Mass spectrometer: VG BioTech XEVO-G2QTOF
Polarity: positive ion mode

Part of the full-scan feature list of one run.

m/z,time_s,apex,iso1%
275.123,755,2.0e2,-
254.155,756,4.6e2,-
130.158,756,3.3e2,-
381.166,756,1.7e2,-
86.080,756,1.3e2,-
235.177,756,1.9e2,-
507.223,756,1.6e2,-
200.163,756,1.4e2,-
124.081,757,3.1e2,-
202.179,757,2.8e2,-
236.968,757,2.1e2,-
111.092,757,1.5e2,-
367.182,757,3.5e2,-
363.155,758,1.9e2,-
102.074,758,1.8e2,-
122.924,758,1.8e2,-
112.088,759,3.7e2,-
182.188,759,2.0e2,-
130.162,759,2.9e2,-
225.165,759,2.5e2,-
200.125,759,2.0e2,-
509.232,759,1.5e2,-
139.912,759,1.4e2,-
102.092,759,1.4e2,-
189.956,760,1.6e2,-
234.961,760,3.3e2,-
235.178,760,1.6e2,-
124.087,762,4.9e2,-
279.099,762,1.6e2,-
158.119,762,1.4e2,-
130.154,762,1.3e2,-
251.190,763,2.6e2,-
353.207,763,2.2e2,-
136.022,763,2.1e2,-
245.119,764,5.3e2,-
349.175,764,3.6e2,-
337.213,764,1.4e2,-
143.125,764,4.8e2,-
100.076,764,2.2e2,-
88.112,764,2.1e2,-
122.922,764,1.6e2,-
335.200,765,4.1e2,-
526.220,765,2.5e2,-
365.170,765,2.0e2,-
233.077,765,1.7e2,-
111.089,765,1.3e2,-
351.191,765,4.1e2,-
527.234,765,3.1e2,-
507.215,765,2.5e2,-
144.984,766,6.2e2,-
158.115,766,1.8e2,-
121.066,766,6.5e2,-
146.982,766,3.4e2,-
200.125,766,3.1e2,-
135.082,766,3.0e2,-
113.106,766,1.7e2,-
224.990,768,6.9e2,-
188.978,768,6.4e2,-
160.096,768,5.9e2,-
145.952,768,5.7e2,-
138.055,768,5.6e2,-
178.991,768,5.3e2,-
158.987,768,4.4e2,-
132.530,768,4.4e2,-
133.060,768,3.7e2,-
136.062,768,1.7e2,-
185.986,769,8.8e2,-
131.532,769,8.6e2,-
195.993,769,8.4e2,-
141.958,769,7.4e2,-
167.013,769,6.1e2,-
115.963,769,5.6e2,-
163.036,769,4.2e2,-
99.512,769,4.2e2,-
91.004,769,2.3e2,-
117.958,769,2.1e2,-
134.043,769,1.8e2,-
285.916,769,1.7e2,-
343.923,769,1.6e2,-
89.008,769,1.6e2,-
114.015,772,3.1e2,-
125.965,772,2.0e2,-
167.999,772,5.8e2,-
110.520,772,3.0e2,-
258.914,772,1.7e2,-
171.988,772,1.3e2,-
149.988,773,6.1e2,-
167.997,773,5.7e2,-
165.982,773,4.9e2,-
137.963,773,2.9e2,-
313.902,773,2.0e2,-
108.962,773,1.6e2,-
143.038,773,1.3e2,-
158.002,773,2.5e2,-
181.977,773,1.7e2,-
149.985,773,3.2e2,-
91.507,773,2.3e2,-
202.955,773,1.6e2,-
174.955,774,7.6e2,-
172.956,774,7.4e2,-
179.995,774,2.8e2,-
140.952,774,2.5e2,-
195.990,774,3.4e2,-
256.916,774,6.6e2,-
283.907,774,1.6e2,-
286.908,775,1.8e2,-
186.951,775,1.4e2,-
130.004,775,1.6e2,-
201.972,775,1.4e2,-
258.885,775,4.8e2,-
284.909,775,4.1e2,-
160.983,775,3.9e2,-
354.840,775,3.9e2,-
249.917,775,3.3e2,-
258.910,775,2.5e2,-
356.842,775,1.9e2,-
141.985,775,1.7e2,-
147.929,775,1.5e2,-
201.979,775,1.3e2,-
166.953,775,1.3e2,-
253.908,776,3.1e2,-
249.906,776,1.7e2,-
153.960,776,1.5e2,-
161.979,776,1.4e2,-
254.915,776,5.9e2,-
144.983,776,3.0e2,-
283.907,776,3.0e2,-
112.516,776,2.7e2,-
213.887,776,2.0e2,-
139.988,776,3.0e2,-
186.955,776,2.9e2,-
137.964,776,1.9e2,-
109.524,776,1.3e2,-
202.949,777,2.2e2,-
140.948,777,1.8e2,-
274.852,777,1.8e2,-
154.973,777,1.8e2,-
131.535,777,1.4e2,-
183.959,777,1.3e2,-
113.017,777,3.0e2,-
144.978,777,2.7e2,-
242.883,777,2.1e2,-
124.956,777,1.7e2,-
149.930,777,1.4e2,-
143.041,777,1.3e2,-
90.510,777,3.1e2,-
241.890,778,6.0e2,-
146.980,778,2.5e2,-
182.952,778,2.1e2,-
178.992,778,1.9e2,-
180.981,778,1.3e2,-
169.977,780,7.6e2,-
115.963,780,2.4e2,-
111.983,780,1.9e2,-
146.975,780,1.3e2,-
195.995,780,4.8e2,-
172.960,780,1.4e2,-
125.964,780,1.3e2,-
154.965,781,3.4e2,-
200.993,781,2.4e2,-
108.022,781,1.7e2,-
90.008,781,1.5e2,-
188.958,781,1.5e2,-
155.973,781,1.4e2,-
142.963,781,1.4e2,-
230.945,781,1.3e2,-
128.948,782,6.1e2,-
169.964,782,3.8e2,-
186.985,782,2.6e2,-
109.023,782,2.1e2,-
110.521,783,5.5e2,-
219.930,783,2.0e2,-
141.983,783,1.6e2,-
98.512,784,3.5e2,-
186.980,784,2.4e2,-
97.972,784,1.8e2,-
126.974,785,4.2e2,-
111.985,785,1.9e2,-
199.990,785,5.0e2,-
147.969,785,2.7e2,-
156.966,785,2.6e2,-
169.960,785,2.0e2,-
172.955,785,2.0e2,-
159.957,785,1.7e2,-
165.980,785,1.3e2,-
125.960,786,1.4e2,-
149.986,786,1.4e2,-
102.032,786,1.3e2,-
96.960,788,3.9e2,-
182.957,788,3.2e2,-
180.989,788,2.4e2,-
170.468,788,1.4e2,-
202.951,789,4.8e2,-
156.965,789,4.4e2,-
182.960,789,3.9e2,-
223.989,789,1.6e2,-
171.993,790,9.1e2,-
193.934,790,2.0e2,-
128.950,790,8.2e2,-
114.968,790,2.4e2,-
